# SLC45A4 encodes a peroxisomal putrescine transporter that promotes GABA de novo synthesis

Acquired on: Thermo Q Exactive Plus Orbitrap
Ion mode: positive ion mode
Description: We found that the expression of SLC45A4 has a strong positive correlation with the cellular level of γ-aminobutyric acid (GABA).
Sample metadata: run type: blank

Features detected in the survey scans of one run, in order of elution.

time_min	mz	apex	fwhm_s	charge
0.03	322.258	2.3e4	3	-
0.06	226.072	2.4e4	3	-
0.06	133.101	2.2e4	2	-
0.06	245.042	2.2e4	2	-
0.07	264.976	3.0e4	16	-
0.07	309.282	2.5e4	4	-
0.08	248.169	2.5e4	4	-
0.10	257.135	2.9e4	7	-
0.10	413.984	2.4e4	3	-
0.10	373.175	2.4e4	5	-
0.10	180.109	2.0e4	3	-
0.10	164.115	2.9e4	5	-
0.10	114.103	2.7e4	10	-
0.10	344.227	2.6e4	4	-
0.10	339.970	2.4e4	4	-
0.10	422.289	2.1e4	3	-
0.11	192.944	4.7e4	7	-
0.11	232.936	4.3e4	8	-
0.11	140.107	2.7e4	4	-
0.11	197.960	2.6e4	4	-
0.11	464.234	2.2e4	3	-
0.12	295.933	3.9e4	70	-
0.12	240.144	2.4e4	4	-
0.12	186.185	2.3e4	5	-
0.12	350.933	2.1e4	3	-
0.12	387.951	3.3e4	41	-
0.12	249.978	3.1e4	4	-
0.12	297.913	2.7e4	6	-
0.12	139.050	2.6e4	3	-
0.12	315.177	2.3e4	3	-
0.12	405.994	2.2e4	3	-
0.12	372.065	2.2e4	3	-
0.13	331.981	4.3e4	79	-
0.13	123.941	3.5e4	6	-
0.13	175.985	2.7e4	4	-
0.13	382.968	2.8e4	13	-
0.13	505.947	2.3e4	5	-
0.13	183.078	2.3e4	4	-
0.13	285.189	2.2e4	3	-
0.13	186.024	2.2e4	5	-
